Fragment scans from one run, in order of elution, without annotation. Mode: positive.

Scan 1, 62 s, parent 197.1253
70.055:100 84.051:27 84.064:12 98.045:36 105.056:28 109.065:30 113.056:26 124.096:35 141.121:14 142.124:4 146.039:23 153.091:12 169.083:8 169.115:71 170.122:20 180.084:16 181.063:78

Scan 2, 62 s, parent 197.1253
57.040:15 67.029:12 70.053:100 72.068:29 100.063:15 105.062:3 110.048:9 113.058:3 124.096:18 126.117:10 127.071:9 130.054:21 141.122:12 154.060:36 155.041:14 167.098:5 168.051:23 169.118:55 170.130:10 181.069:25 181.102:7 195.094:4

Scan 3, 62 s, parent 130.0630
51.013:13 58.054:3 73.017:4 74.019:3 77.027:100 78.027:6 79.028:4 102.031:8 103.041:70 104.035:8 104.046:5 105.040:4 115.040:5 117.043:11 118.040:7 128.038:10

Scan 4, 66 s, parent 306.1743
151.064:100 265.059:100

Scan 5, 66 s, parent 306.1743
69.026:100 81.011:40 103.987:65 154.058:50 162.058:8 164.908:52 169.052:62 180.060:55 207.091:40 220.014:32 221.098:16 235.073:6 240.065:52 249.075:87 263.098:78 272.101:67 277.079:13 292.064:4 292.141:81

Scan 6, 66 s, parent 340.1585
70.047:42 87.023:55 112.055:60 114.076:17 120.058:26 122.045:100 127.003:13 138.062:30 169.103:32 174.073:17 202.056:17 211.071:44 212.081:35 226.156:15 229.140:22 229.873:34 235.067:30 243.101:18 253.119:66 257.061:23 274.051:27 280.126:21 283.089:32 305.124:36 310.152:55 311.104:52 322.222:26 325.158:19

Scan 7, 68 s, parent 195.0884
56.040:5 75.014:5 89.032:5 98.053:4 101.029:3 115.046:100 116.049:18 127.042:5 140.040:28 142.052:4 161.877:3 166.051:4 167.061:18 168.069:5 169.065:4 195.087:3

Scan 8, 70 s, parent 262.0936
57.026:3 149.095:3 166.054:4 190.051:19 191.054:9 205.062:4 206.070:7 207.079:5 216.054:25 217.062:100 218.069:39 219.080:39 220.079:13 244.073:5

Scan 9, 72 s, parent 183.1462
56.040:6 69.048:7 70.056:100 84.070:5 98.047:13 105.021:4 111.048:4 137.069:7 138.077:9 138.115:69 139.118:13 143.044:4 156.061:4 158.080:6 166.110:3 168.029:6 169.029:8

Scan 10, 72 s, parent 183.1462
53.031:7 55.008:8 55.030:7 55.044:4 56.039:6 65.030:5 68.037:19 69.045:5 70.055:100 71.061:12 82.054:11 91.044:4 108.036:3 108.054:5 110.078:5 114.033:7 115.040:10 117.044:7 126.026:5 128.050:12 129.059:8 143.056:5 168.051:7

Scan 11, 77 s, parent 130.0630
58.039:17 60.055:9 77.008:100 78.011:11 103.023:81 104.023:18 114.973:3 128.023:7

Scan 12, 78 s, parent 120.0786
50.998:94 51.999:40 54.009:18 55.027:65 56.022:52 65.011:80 67.002:81 74.895:25 75.989:43 77.010:100 78.015:35 91.009:40 91.024:33 94.014:43 103.018:11 107.029:38

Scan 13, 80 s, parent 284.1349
115.080:3 130.057:100 131.058:7 132.070:15 159.084:5 170.054:8 269.106:4

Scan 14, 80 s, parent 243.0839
69.050:6 70.057:10 77.032:45 80.051:9 91.045:23 94.044:6 102.027:9 103.046:100 104.049:31 107.036:7 116.041:53 118.059:29 128.038:18 130.060:29 131.039:11 131.057:6 145.067:47 151.115:7 156.070:9 157.061:22 158.067:6 170.062:33 171.067:16 172.077:34 173.077:12 198.056:15 199.056:9 225.125:8

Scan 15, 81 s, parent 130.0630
56.951:8 71.050:8 73.010:10 75.979:7 77.018:86 78.021:5 83.895:12 90.025:11 91.030:8 103.033:100 104.026:13 105.045:20 117.033:24 128.027:36

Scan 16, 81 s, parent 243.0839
72.061:27 91.033:4 95.013:5 104.025:5 113.009:3 120.057:100 121.042:10 157.041:3 172.065:12 172.091:5 174.103:17 198.043:10 202.097:14 202.855:5 217.048:3 217.104:7 219.124:61 225.037:11 225.052:10 226.038:8

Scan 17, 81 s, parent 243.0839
53.021:9 55.037:46 56.031:8 58.014:9 70.046:15 72.063:28 77.017:14 78.024:10 85.021:20 94.031:7 103.033:100 105.048:25 113.012:14 116.027:11 118.042:10 120.057:50 130.041:28 131.044:10 132.045:12 136.073:12 137.030:7 145.053:23 157.038:14 170.045:12 172.060:8 173.064:10 174.102:12 200.087:8

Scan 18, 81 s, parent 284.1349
120.057:12 130.041:100 131.041:14 132.056:20 133.056:5 137.054:8 151.066:9 153.036:5 170.039:15 201.023:10 206.038:3 240.079:6 266.107:8 267.062:5 267.091:19 268.091:6 269.094:6 269.117:9

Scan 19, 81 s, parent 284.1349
77.020:5 120.054:12 122.991:4 130.042:100 131.049:3 144.043:4 149.081:10 151.062:4 170.034:41 179.058:4 199.100:5 206.059:5 223.064:6 226.075:4 237.062:4 242.007:10 242.051:8 244.055:3 246.054:5 249.068:6 249.122:4 252.077:4 256.121:5 259.104:6 266.006:3 267.062:18 267.086:10 268.058:6

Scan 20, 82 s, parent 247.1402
72.052:82 100.046:10 105.039:9 113.003:9 114.009:12 117.034:9 119.044:5 120.049:100 121.047:24 131.013:9 137.074:11 157.065:7 164.092:4 174.092:44 175.099:13 178.048:9 181.038:10 191.079:9 202.087:7 204.067:5 204.086:5 204.108:4 205.096:3 219.118:8 230.089:3 230.117:4 231.128:4

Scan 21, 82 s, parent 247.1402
54.992:14 55.029:61 66.988:25 72.053:60 78.015:13 85.010:30 91.024:17 93.040:18 103.023:81 105.037:34 113.002:32 117.036:16 118.030:11 120.047:100 121.052:12 126.059:20 129.036:12 133.041:12 135.023:8 138.001:8 146.063:14 159.109:41 161.035:26 174.058:14 174.088:7 175.101:8 193.038:11 203.087:11

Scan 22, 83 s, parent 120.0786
50.997:60 51.999:6 65.010:14 66.991:5 77.010:100 79.023:8 91.023:7 92.026:3 93.025:5 94.013:8 103.021:4 105.022:7

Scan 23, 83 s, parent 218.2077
55.029:9 56.025:36 57.042:71 70.036:100 71.038:24 77.009:10 80.019:8 88.046:32 89.006:11 91.024:8 105.039:7 108.034:21 120.045:13 128.028:10 129.016:17 129.036:9 131.038:19 135.057:7 137.036:19 137.076:20 145.013:10 145.047:18 149.999:20 156.009:18 158.058:7 159.055:13 162.020:6 173.030:13

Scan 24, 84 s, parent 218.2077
118.950:38 120.069:69 130.048:7 147.100:40 150.066:25 158.049:71 161.062:22 173.024:40 173.986:30 174.112:100 175.113:34 179.066:24 200.196:23 203.106:48

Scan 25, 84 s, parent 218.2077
54.021:34 55.044:55 55.922:22 57.060:14 61.004:100 65.027:23 70.053:22 77.029:28 79.041:32 91.042:28 92.038:36 103.048:42 107.034:19 109.050:38 110.075:22 117.043:20 121.031:24 121.060:15 122.044:19 127.014:15 128.033:21 128.044:14 130.049:29 145.064:38 173.058:25 176.083:15 176.102:14 192.062:24

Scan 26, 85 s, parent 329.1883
120.036:1 140.137:1 181.125:1 193.037:1 193.129:2 214.152:1 230.053:1 241.031:1 302.196:1 304.142:1 312.088:1 329.187:100

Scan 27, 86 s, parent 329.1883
60.058:1 98.092:1 100.077:1 105.062:1 111.074:1 122.077:1 125.089:1 136.055:1 138.043:1 160.027:1 173.101:2 188.057:1 198.042:2 204.053:1 207.056:2 211.099:1 230.090:2 238.104:1 241.779:1 247.097:1 271.165:1 273.069:1 273.145:1 285.083:2 286.106:1 304.193:1 315.081:1 329.187:100

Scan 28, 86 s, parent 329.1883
81.030:42 94.061:62 105.062:91 133.005:29 133.991:27 136.056:100 136.074:67 139.075:34 146.068:40 148.107:55 149.030:30 158.047:29 158.073:33 159.079:29 168.058:32 177.108:39 181.041:31 181.063:43 182.075:41 197.072:38 207.082:50 211.026:36 215.147:60 228.052:53 245.082:32 257.027:32 296.088:52 329.187:81

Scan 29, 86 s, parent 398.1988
85.057:3 137.096:4 160.041:3 169.102:1 183.021:3 187.116:3 200.127:2 220.146:2 224.070:3 228.089:1 230.016:2 264.158:12 284.153:1 305.086:1 307.082:2 309.164:1 312.108:2 343.120:1 354.081:20 355.084:6 356.163:2 365.128:1 372.101:3 381.056:2 381.173:3 383.151:1 384.132:1 398.200:100

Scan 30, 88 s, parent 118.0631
58.037:11 67.025:5 77.008:7 79.027:7 81.012:5 90.875:7 91.024:37 92.016:24 93.039:34 103.023:100 104.028:12

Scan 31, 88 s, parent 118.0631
50.998:96 52.001:7 54.008:4 54.990:3 58.038:4 62.994:6 65.011:40 74.992:4 77.009:100 90.014:8 91.023:42

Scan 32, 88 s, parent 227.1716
83.053:11 86.065:100 87.066:8 114.058:10 135.053:6 138.054:5 154.127:34 172.040:7 179.119:6 182.116:59 183.122:32 184.073:28 199.147:51 200.146:12 202.043:22 212.042:4

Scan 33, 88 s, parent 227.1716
55.026:38 58.003:26 60.053:18 72.017:100 77.008:30 80.023:22 81.014:16 86.065:23 91.024:14 93.037:30 95.033:13 103.026:25 105.035:31 109.039:14 115.019:23 120.043:18 123.054:16 128.031:13 130.028:16 138.074:30 142.044:21 145.028:18 184.054:14 185.064:17 192.030:31 199.062:19 200.076:19 213.016:19

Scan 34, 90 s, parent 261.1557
86.065:78 87.073:7 113.001:6 114.055:6 120.048:100 121.055:35 188.108:31 189.115:5 190.108:6 216.104:34 217.101:13 218.099:7 233.129:59 234.131:20 244.092:4 245.112:9

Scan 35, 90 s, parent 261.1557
65.011:3 69.044:3 86.065:64 87.067:4 105.035:5 114.006:5 114.055:5 120.048:100 121.050:10 177.060:6 188.107:31 189.114:5 215.983:4 246.075:4

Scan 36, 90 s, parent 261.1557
56.031:10 57.045:6 58.036:12 69.039:10 77.009:9 85.006:22 86.013:18 86.066:59 91.024:61 103.022:50 104.024:16 105.036:43 106.030:7 113.001:45 114.006:6 118.034:21 119.032:9 120.046:100 121.052:29 129.038:6 130.035:16 146.023:10 146.062:6 149.040:10 189.107:6 219.027:5 219.056:18 259.059:6

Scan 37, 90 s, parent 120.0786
50.998:15 66.003:10 77.011:38 79.021:7 80.016:15 91.023:7 92.021:16 93.041:37 94.042:8 103.022:100 105.042:6 118.031:8

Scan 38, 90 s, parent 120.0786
60.059:5 77.009:57 79.026:5 91.023:22 92.016:12 93.038:9 96.978:5 103.023:100 104.024:38 106.043:3 118.031:4

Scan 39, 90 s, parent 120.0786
50.997:70 65.011:16 67.000:11 67.024:9 77.009:100 78.012:3 91.023:18 103.020:10

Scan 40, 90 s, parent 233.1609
86.064:18 105.042:5 115.840:8 120.048:26 121.049:6 132.048:3 148.080:5 178.019:7 188.108:100 189.109:32 206.091:6 216.100:4 216.945:7 233.164:9

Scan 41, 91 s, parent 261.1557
86.067:100 87.070:20 114.009:15 114.091:31 120.048:46 121.053:21 137.044:16 138.055:10 165.029:20 188.102:36 191.087:37 209.083:33 216.107:38 219.070:12 233.124:90 234.132:9 246.075:13 246.101:25

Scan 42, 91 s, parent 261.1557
69.046:25 72.053:6 86.068:69 95.054:42 96.061:5 108.020:10 109.046:16 113.000:18 117.040:7 120.049:100 120.954:5 121.049:24 129.038:11 132.047:8 150.055:11 166.037:13 188.107:34 189.066:16 189.094:9 191.044:5 199.082:16 204.078:16 205.051:17 210.081:12 216.101:21 217.099:13 233.118:11 244.109:11

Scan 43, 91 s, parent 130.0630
60.016:28 73.001:71 77.012:100 79.012:35 93.040:54 102.014:100 103.021:63 107.030:71 115.020:80 117.023:49 118.006:84 118.032:72

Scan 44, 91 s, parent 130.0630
58.040:15 59.046:41 60.028:17 73.001:14 74.995:19 76.984:9 77.010:100 78.011:21 89.011:13 90.920:4 91.022:21 102.002:21 103.025:83 104.017:25 115.019:10 117.026:55 128.017:16

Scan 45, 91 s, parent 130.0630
50.999:42 53.012:5 58.039:22 60.983:8 74.992:4 75.987:13 77.010:100 79.015:13 79.023:6 80.024:5 90.015:11 91.027:7 103.021:10 117.027:15 118.025:12

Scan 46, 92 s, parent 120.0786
50.997:6 53.012:7 55.028:4 65.012:10 67.026:12 77.010:51 78.015:6 79.024:13 80.021:30 81.907:3 91.024:24 92.022:5 93.038:3 94.010:7 94.035:6 103.024:100 104.025:4 105.034:4 106.038:3

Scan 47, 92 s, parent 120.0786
49.992:6 51.000:100 51.993:10 52.000:7 53.014:20 55.027:6 56.023:5 62.997:4 63.989:6 64.897:4 65.013:35 66.007:7 67.003:8 67.017:3 68.023:5 74.890:4 74.995:3 77.010:73 78.013:4 80.021:8 91.023:19 93.025:7 103.022:6

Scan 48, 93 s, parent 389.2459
69.049:51 71.067:72 82.015:28 88.984:66 89.948:24 91.039:21 101.003:47 104.043:22 105.048:70 125.090:23 148.014:74 175.096:100 188.092:79 200.053:29 205.068:3 205.965:49 207.058:22 214.089:50 215.101:65 216.082:39 241.120:39 253.089:10 272.087:19 299.168:14 302.111:65 313.042:34 317.077:23 319.130:61

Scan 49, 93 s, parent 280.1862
71.998:20 109.042:5 133.061:22 152.046:9 172.070:10 212.092:10 233.129:16 235.144:9 237.089:7 240.090:17 244.142:14 262.151:100 263.093:8 263.148:23 263.168:11 266.098:7

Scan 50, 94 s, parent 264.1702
152.054:3 176.064:2 179.085:11 180.086:1 181.087:2 195.109:1 202.049:3 205.892:1 206.111:2 264.174:100

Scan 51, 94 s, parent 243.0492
95.083:3 123.042:3 129.068:2 139.118:3 156.077:2 184.068:5 226.060:1 243.050:100

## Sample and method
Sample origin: Antarctic bacteria
Instrument: Agilent QTOF
Preparation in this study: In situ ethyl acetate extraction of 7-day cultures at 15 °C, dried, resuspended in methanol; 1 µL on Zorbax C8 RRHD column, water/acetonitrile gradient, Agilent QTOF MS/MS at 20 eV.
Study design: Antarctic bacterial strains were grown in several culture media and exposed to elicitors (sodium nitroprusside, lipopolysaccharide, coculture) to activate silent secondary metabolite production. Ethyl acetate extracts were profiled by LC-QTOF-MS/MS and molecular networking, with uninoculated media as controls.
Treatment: untreated control
Medium: YES
Data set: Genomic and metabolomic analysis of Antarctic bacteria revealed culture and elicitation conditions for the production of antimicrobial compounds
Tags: Metabolome, Antarctic, Bacteria
